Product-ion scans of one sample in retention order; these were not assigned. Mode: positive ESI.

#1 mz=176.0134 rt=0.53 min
78.997	5
97.008	25
106.992	40
125.003	100
130.008	2
148.018	4
152.939	2
158.003	24
166.029	2
176.013	16

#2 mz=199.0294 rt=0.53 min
78.997	4
97.008	18
106.992	41
125.003	100
153.055	3
158.003	46
175.985	3
176.013	31
181.050	6
188.973	2

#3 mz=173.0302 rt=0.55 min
90.903	3
97.008	2
99.003	11
104.009	2
122.019	62
131.930	3
132.004	20
149.941	7
150.014	100
173.030	2

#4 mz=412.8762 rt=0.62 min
77.065	3
80.899	3
207.060	4
278.903	14
312.136	3
412.876	100

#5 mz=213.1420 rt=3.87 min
88.076	2
113.017	1
129.048	19
131.027	5
145.043	34
147.022	3
179.100	7
195.131	22
197.111	10
213.142	100

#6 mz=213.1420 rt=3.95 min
95.016	1
113.017	1
129.048	20
131.027	5
145.043	33
147.022	3
179.100	7
195.131	20
197.111	9
213.142	100

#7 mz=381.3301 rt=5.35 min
95.016	1
113.017	2
129.048	12
131.027	2
145.043	17
147.022	1
347.289	3
363.317	8
365.298	4
381.330	100

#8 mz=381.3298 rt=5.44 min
95.016	1
113.016	2
129.048	15
131.027	2
145.043	19
147.022	1
347.288	2
363.319	7
365.299	3
381.330	100

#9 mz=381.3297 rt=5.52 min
113.017	1
129.048	13
131.027	3
145.043	19
147.023	1
345.273	1
347.288	3
363.318	7
365.298	4
381.330	100

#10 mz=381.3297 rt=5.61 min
95.016	1
113.017	2
129.048	14
131.027	3
145.043	20
147.022	2
347.287	3
363.319	7
365.297	4
381.330	100

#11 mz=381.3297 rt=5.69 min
113.016	1
129.048	13
131.027	2
145.043	19
147.022	1
347.287	2
363.319	8
365.298	4
381.330	100

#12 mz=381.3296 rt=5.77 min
95.016	1
113.017	2
129.048	13
131.027	2
145.043	18
147.022	1
347.287	2
363.319	7
365.298	4
381.329	100

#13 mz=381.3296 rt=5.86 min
95.016	1
113.016	2
129.048	13
131.027	2
145.043	18
147.022	1
347.288	2
363.319	7
365.299	3
381.330	100

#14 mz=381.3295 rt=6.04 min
113.017	1
129.048	16
131.027	3
145.043	17
147.023	1
301.752	1
347.288	3
363.319	6
365.299	4
381.330	100

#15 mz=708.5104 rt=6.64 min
327.077	13
383.141	33
439.205	48
495.266	100
496.272	4
497.273	5
551.328	55
607.392	43
609.395	4
663.455	38

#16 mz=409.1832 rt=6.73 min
89.042	6
105.127	1
116.053	78
128.143	2
156.138	1
171.987	1
172.115	100
204.088	24
329.140	2
388.810	2

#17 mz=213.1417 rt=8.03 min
129.048	21
131.027	7
145.043	37
147.022	3
162.993	1
179.100	7
190.003	1
195.131	23
197.110	11
213.142	100

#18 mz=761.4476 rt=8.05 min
80.948	6
90.976	11
158.964	9
216.923	10
226.951	13
249.003	2
325.234	18
535.433	100
551.249	9
761.445	7

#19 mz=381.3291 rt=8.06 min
90.977	2
107.967	2
129.048	15
131.027	2
145.043	18
184.889	2
347.290	2
363.319	8
365.299	2
381.330	100

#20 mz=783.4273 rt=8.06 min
90.977	8
158.964	5
226.951	7
270.986	9
273.179	5
288.997	3
306.894	2
329.028	14
555.221	50
783.430	100

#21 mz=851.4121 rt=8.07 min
90.977	24
158.964	27
226.951	35
260.888	3
270.987	8
306.893	13
329.028	9
362.924	3
555.221	31
783.431	100

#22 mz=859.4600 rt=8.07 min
90.977	29
105.041	5
158.964	26
164.113	5
226.951	26
270.984	7
329.028	18
583.254	22
603.219	9
859.463	100

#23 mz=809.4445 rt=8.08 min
90.976	6
132.078	5
228.248	5
270.982	4
329.028	7
555.221	27
581.234	11
583.432	7
809.448	100

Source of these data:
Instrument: Q Exactive
Run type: blank
Method: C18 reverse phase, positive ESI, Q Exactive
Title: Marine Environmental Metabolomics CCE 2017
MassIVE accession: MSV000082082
